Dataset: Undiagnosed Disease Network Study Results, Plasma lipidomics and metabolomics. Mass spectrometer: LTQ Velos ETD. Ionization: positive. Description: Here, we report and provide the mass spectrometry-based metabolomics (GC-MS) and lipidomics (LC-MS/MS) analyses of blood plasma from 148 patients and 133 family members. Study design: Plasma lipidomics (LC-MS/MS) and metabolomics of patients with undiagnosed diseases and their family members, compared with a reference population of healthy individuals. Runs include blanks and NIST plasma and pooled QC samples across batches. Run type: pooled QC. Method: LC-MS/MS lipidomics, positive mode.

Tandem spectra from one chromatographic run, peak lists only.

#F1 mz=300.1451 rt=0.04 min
60-100%: 283.208
25-60%: 282.172 / 240.125
5-25%: 224.268 / 219.077 / 254.179 / 258.831 / 226.200 / 252.302 / 264.273 / 81.056 / 180.898 / 244.169 / 79.070
0-5%: 212.187 / 72.073 / 243.215 / 203.251 / 258.197 / 128.123 / 88.070 / 265.205

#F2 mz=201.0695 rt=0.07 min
60-100%: 183.015 / 155.095
25-60%: 160.060 / 165.068 / 168.866 / 114.016
5-25%: 184.085 / 142.940 / 181.974 / 112.903

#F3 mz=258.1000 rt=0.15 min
60-100%: 240.123
25-60%: 240.972
5-25%: 216.189 / 198.182 / 223.251 / 169.893 / 242.149 / 212.102 / 244.275 / 214.946 / 159.154 / 156.094 / 128.077 / 144.940
0-5%: 126.152 / 185.955 / 143.042 / 160.107

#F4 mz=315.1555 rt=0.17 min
60-100%: 297.213 / 269.141 / 255.175 / 187.129
25-60%: 298.078 / 279.141 / 227.179 / 193.150 / 283.193
5-25%: 212.200 / 229.886 / 191.187 / 306.676 / 164.066 / 201.234 / 287.180 / 84.073 / 213.185 / 245.257 / 136.166 / 128.879 / 191.897 / 258.237 / 160.999 / 142.942 / 163.074 / 274.114 / 239.118 / 111.909 / 209.020 / 296.148 / 273.290 / 101.058 / 195.139 / 269.989
0-5%: 241.149

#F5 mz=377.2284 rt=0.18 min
60-100%: 278.851 / 296.863 / 128.954
25-60%: 292.878 / 256.891 / 336.192
5-25%: 144.062 / 263.167 / 292.837 / 108.074 / 274.116 / 95.957 / 357.786 / 259.946 / 113.919 / 113.914

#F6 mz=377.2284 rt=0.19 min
60-100%: 358.964
25-60%: 316.881 / 360.021
5-25%: 349.973 / 336.112 / 318.987 / 329.167 / 314.970 / 281.241 / 314.013 / 341.220 / 292.861 / 100.006 / 221.119 / 349.197 / 286.293 / 257.089 / 261.054 / 334.907 / 98.986 / 347.022 / 297.227 / 324.207 / 251.025 / 368.778 / 318.030 / 137.035 / 122.934 / 321.007 / 271.132
0-5%: 291.880 / 348.086 / 290.362 / 276.118 / 316.093 / 303.168

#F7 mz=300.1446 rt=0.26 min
60-100%: 283.075 / 282.182
5-25%: 242.042 / 212.076 / 225.100 / 265.191 / 117.039 / 254.205 / 142.016 / 124.948 / 167.882 / 181.216
0-5%: 258.109 / 86.104 / 217.122 / 256.099 / 238.184 / 268.148

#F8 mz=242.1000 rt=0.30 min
60-100%: 224.168
5-25%: 223.142 / 208.969 / 180.989 / 182.104 / 111.071 / 200.112 / 140.092 / 109.116 / 183.184 / 150.033 / 146.181
0-5%: 80.966 / 210.017 / 95.991 / 213.942

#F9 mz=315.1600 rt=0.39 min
60-100%: 297.138
25-60%: 257.047 / 187.150
5-25%: 256.171 / 298.202 / 241.238 / 219.121 / 296.277 / 157.027 / 242.987 / 258.251 / 195.042 / 153.007 / 207.259 / 251.255 / 255.255 / 99.056 / 164.802 / 269.209 / 212.217 / 272.263
0-5%: 251.953 / 166.976 / 155.051 / 201.070 / 96.979 / 197.111

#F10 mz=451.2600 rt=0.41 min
60-100%: 433.210
25-60%: 415.376 / 388.135
5-25%: 391.257 / 434.351 / 409.912 / 365.877 / 416.249 / 393.117 / 352.884 / 417.100 / 375.881 / 367.111 / 432.226 / 418.420 / 425.030 / 419.270 / 421.114 / 392.014 / 357.172 / 292.093 / 368.926 / 431.205 / 279.338 / 311.207 / 363.137 / 306.907 / 333.257 / 407.289 / 436.347 / 351.342 / 277.103
0-5%: 364.311 / 378.842 / 352.031 / 265.290

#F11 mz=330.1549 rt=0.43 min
60-100%: 207.123
25-60%: 313.226 / 312.150
5-25%: 272.210 / 245.002 / 270.031 / 253.011 / 288.123 / 186.148 / 270.840 / 268.240 / 119.037 / 118.139 / 239.169 / 309.961 / 311.202 / 151.062 / 254.083 / 189.123 / 145.083 / 289.272 / 249.175
0-5%: 164.914 / 269.172 / 226.928 / 314.072 / 195.161 / 200.257 / 295.171 / 130.085 / 251.022 / 232.173 / 141.912 / 154.834 / 229.946 / 102.111

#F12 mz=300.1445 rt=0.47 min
60-100%: 283.165 / 282.166
5-25%: 212.256 / 256.007 / 280.338 / 281.316
0-5%: 172.149 / 168.130 / 241.986 / 201.023 / 180.942

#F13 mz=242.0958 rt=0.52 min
60-100%: 242.096
0-5%: 106.065 / 201.069 / 214.090 / 196.079 / 186.059

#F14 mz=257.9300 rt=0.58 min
60-100%: 240.186
25-60%: 241.154 / 183.032 / 170.065
5-25%: 239.267 / 198.114 / 248.939 / 147.183 / 199.158 / 158.196 / 214.110 / 157.139 / 221.181 / 211.055 / 229.251 / 151.839 / 168.801 / 215.216 / 192.137 / 134.177
0-5%: 171.095 / 187.137 / 81.061 / 91.053

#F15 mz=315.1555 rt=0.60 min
60-100%: 297.140
25-60%: 187.094 / 255.133 / 298.033 / 296.227 / 257.088
5-25%: 115.076 / 286.993 / 253.022 / 271.192 / 272.910 / 274.326 / 269.151 / 239.078 / 232.917 / 293.350 / 222.763 / 241.096 / 215.037 / 139.100 / 182.023 / 124.003 / 191.124 / 101.043 / 164.114 / 232.106 / 255.927 / 201.152 / 210.092 / 238.288 / 128.945 / 167.117 / 127.017 / 269.893 / 183.957 / 212.045

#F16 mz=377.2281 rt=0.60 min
60-100%: 296.863 / 278.850
25-60%: 260.862 / 128.953
5-25%: 144.063 / 292.876 / 256.891 / 164.956 / 180.903 / 321.139 / 235.177

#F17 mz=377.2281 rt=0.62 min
60-100%: 359.064
25-60%: 316.839 / 341.291 / 360.189 / 350.096
5-25%: 342.246 / 334.820 / 319.073 / 318.241 / 257.176 / 131.032 / 306.030 / 345.290 / 233.264 / 153.932 / 324.124 / 292.069 / 239.148 / 296.781 / 208.953 / 289.206 / 265.242 / 205.126 / 284.133 / 116.104 / 367.893 / 161.951
0-5%: 203.943 / 148.966 / 221.237 / 202.152 / 167.032 / 333.694 / 155.023 / 281.097 / 230.118

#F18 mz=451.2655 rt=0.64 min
60-100%: 433.380
25-60%: 391.015 / 441.891 / 443.356 / 410.195
5-25%: 392.180 / 407.150 / 393.124 / 378.949 / 415.164 / 377.376 / 355.233 / 338.214 / 367.021 / 325.363 / 337.256 / 122.032 / 179.839 / 309.348 / 220.197 / 289.175 / 271.104 / 400.325 / 350.944 / 213.140 / 423.386 / 347.063 / 405.312 / 353.102 / 375.273 / 387.904 / 285.355 / 327.303 / 354.191 / 444.730 / 416.050

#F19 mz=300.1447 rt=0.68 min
60-100%: 283.128 / 282.163
5-25%: 240.066 / 240.854 / 195.143 / 168.059 / 160.925 / 194.089 / 141.097 / 225.966 / 255.977 / 210.178 / 204.090 / 213.127 / 199.981 / 246.147 / 242.059 / 209.221
0-5%: 249.138 / 227.843 / 170.071 / 114.155 / 280.963 / 229.208 / 143.989 / 136.974 / 57.078 / 109.023 / 124.049

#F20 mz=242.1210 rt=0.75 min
60-100%: 224.055
25-60%: 225.248
5-25%: 121.163 / 169.090 / 183.034 / 200.025 / 196.181 / 126.150 / 109.011 / 155.877 / 199.217 / 207.255 / 213.935 / 168.015 / 200.952 / 198.087
0-5%: 140.015 / 206.115

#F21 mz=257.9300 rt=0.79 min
60-100%: 240.192
25-60%: 241.062
5-25%: 239.120 / 198.086 / 141.097 / 155.899 / 179.102 / 225.975 / 188.170 / 184.010 / 96.963 / 212.199 / 196.953 / 214.268 / 216.926 / 143.150 / 142.000
0-5%: 215.061 / 158.049 / 225.179 / 124.058 / 216.196 / 222.918

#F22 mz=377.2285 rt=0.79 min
60-100%: 296.863 / 278.851
25-60%: 260.862 / 256.891 / 340.831
5-25%: 128.954 / 334.830 / 292.876 / 336.195 / 144.063 / 274.895 / 360.104 / 319.172 / 240.917 / 204.781 / 211.110 / 127.164 / 367.847 / 103.976 / 180.903 / 227.936 / 118.118 / 240.047 / 180.895

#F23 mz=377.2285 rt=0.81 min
60-100%: 317.025 / 359.111
25-60%: 360.344 / 350.132
5-25%: 318.238 / 223.235 / 161.172 / 230.106 / 177.212 / 263.228 / 325.295 / 290.180 / 331.094 / 99.135 / 113.107 / 247.176 / 262.143 / 320.107 / 292.349 / 229.190 / 155.058 / 144.038 / 319.286 / 335.226 / 327.019 / 240.989 / 175.150 / 277.259 / 361.823 / 343.104 / 273.154 / 279.101 / 287.956 / 357.038 / 280.081
0-5%: 303.217

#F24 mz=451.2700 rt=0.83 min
60-100%: 433.145
25-60%: 415.012 / 365.874 / 369.013
5-25%: 363.220 / 390.893 / 320.232 / 343.199 / 405.333 / 330.944 / 409.849 / 142.871 / 423.309 / 393.183 / 434.132 / 271.264 / 329.135 / 419.242 / 427.997 / 358.111 / 392.330 / 351.202 / 207.040 / 410.985 / 321.286 / 307.188 / 283.198 / 192.149 / 354.274 / 338.804 / 346.165 / 364.363 / 179.140 / 349.809 / 219.949 / 347.384

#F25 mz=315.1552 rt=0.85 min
60-100%: 297.285
25-60%: 256.979 / 273.131 / 212.079 / 298.231 / 227.060 / 187.045 / 256.023
5-25%: 123.111 / 255.082 / 215.131 / 174.125 / 269.314 / 128.899 / 278.983 / 195.183 / 254.305 / 142.094 / 283.839 / 237.294 / 280.181 / 258.048 / 201.226 / 249.041 / 285.185 / 251.153 / 198.209 / 189.113 / 127.016 / 271.282
0-5%: 88.101 / 151.080 / 272.190 / 198.845 / 282.323 / 245.272

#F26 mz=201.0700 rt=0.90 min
60-100%: 183.021 / 140.164
25-60%: 141.082 / 98.936
5-25%: 169.106 / 167.130 / 160.011

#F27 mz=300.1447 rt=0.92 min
60-100%: 283.138
25-60%: 258.175
5-25%: 240.067 / 161.053 / 210.075 / 254.210 / 268.056 / 241.161 / 242.164 / 212.225 / 253.215 / 137.087 / 229.114 / 265.056
0-5%: 213.040 / 270.149 / 167.884 / 272.123 / 194.145 / 156.981 / 258.797 / 155.098 / 93.096 / 166.851

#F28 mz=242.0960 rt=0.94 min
60-100%: 242.096
0-5%: 106.065 / 201.069 / 196.079 / 214.089

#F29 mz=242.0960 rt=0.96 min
60-100%: 224.105
25-60%: 182.124 / 183.214
5-25%: 140.008 / 225.184 / 206.148 / 223.133 / 205.149 / 178.055 / 107.097 / 136.970 / 195.029 / 99.873 / 155.183 / 121.106
0-5%: 200.109 / 143.024 / 59.081 / 196.055 / 156.855

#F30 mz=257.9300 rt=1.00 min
60-100%: 241.208 / 240.231
25-60%: 229.206
5-25%: 216.264 / 214.131 / 223.178 / 172.866 / 156.114 / 198.239 / 124.005 / 226.124 / 144.084 / 160.054 / 137.013 / 216.926 / 130.042 / 140.863 / 146.172 / 153.092
0-5%: 211.236 / 213.111 / 87.991 / 242.091 / 125.026 / 245.145 / 150.135

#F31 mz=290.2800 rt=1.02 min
60-100%: 273.264
5-25%: 227.088 / 248.153 / 169.184 / 167.112 / 246.055 / 230.144 / 232.083 / 271.086 / 199.011 / 273.970 / 128.962 / 231.173
0-5%: 191.916 / 234.120 / 164.177

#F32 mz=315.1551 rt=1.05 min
60-100%: 297.258 / 257.048 / 269.173
25-60%: 187.025 / 298.139 / 199.112 / 212.141 / 137.035 / 155.022
5-25%: 289.037 / 279.176 / 256.084 / 211.163 / 241.088 / 283.170 / 185.836 / 285.195 / 235.294 / 175.085 / 83.057 / 153.163 / 251.165 / 85.049 / 99.084 / 170.111 / 229.974 / 200.162 / 217.077 / 180.022 / 124.158
0-5%: 214.063 / 104.069 / 233.136

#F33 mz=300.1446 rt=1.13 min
60-100%: 283.071 / 282.104
5-25%: 225.277 / 128.855 / 157.089 / 239.257 / 204.945 / 264.067 / 87.067 / 196.074 / 186.023 / 290.789
0-5%: 163.161 / 256.174 / 226.210 / 128.040 / 156.147 / 191.911 / 185.002 / 230.244 / 151.902 / 120.939 / 181.018 / 223.280 / 145.107 / 169.039

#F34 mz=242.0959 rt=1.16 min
60-100%: 242.096
0-5%: 201.069 / 106.065 / 171.113 / 186.058

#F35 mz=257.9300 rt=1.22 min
60-100%: 241.229 / 240.230
25-60%: 223.236
5-25%: 198.146 / 170.123 / 239.175 / 216.270 / 168.033 / 194.055 / 228.982 / 213.844 / 199.008 / 155.969 / 216.946 / 222.106 / 140.175 / 167.159
0-5%: 121.023 / 172.811 / 116.089 / 160.049 / 131.002 / 124.085 / 169.106

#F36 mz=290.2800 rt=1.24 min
60-100%: 273.085
5-25%: 272.173 / 226.914 / 169.081 / 232.108
0-5%: 215.046 / 231.089 / 262.289 / 167.080

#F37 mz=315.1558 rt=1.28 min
60-100%: 297.094
25-60%: 269.087 / 298.147 / 183.038 / 187.185
5-25%: 257.086 / 256.111 / 122.896 / 255.142 / 254.294 / 251.940 / 242.062 / 273.180 / 212.102 / 215.245 / 164.974 / 231.134 / 158.157 / 222.897 / 257.985 / 199.069 / 253.251 / 97.039 / 243.199 / 89.103 / 169.022 / 279.088 / 239.039 / 271.057 / 180.889 / 166.067 / 241.095 / 227.043
0-5%: 185.184 / 99.071 / 167.021

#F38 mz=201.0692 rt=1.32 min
60-100%: 160.038 / 88.111
25-60%: 141.075 / 183.037
5-25%: 114.147 / 172.861 / 158.106 / 100.031 / 145.021 / 159.135 / 178.092 / 125.018
0-5%: 157.134

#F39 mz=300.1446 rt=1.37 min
60-100%: 283.255
5-25%: 241.118 / 254.219 / 172.066 / 242.142 / 250.171 / 264.210 / 265.290 / 271.005 / 226.146 / 158.167 / 270.009
0-5%: 118.079 / 268.326 / 203.909 / 240.253 / 167.957 / 257.160 / 256.102 / 95.062

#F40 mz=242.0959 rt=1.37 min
60-100%: 242.096
0-5%: 201.069 / 106.065 / 171.114 / 214.090
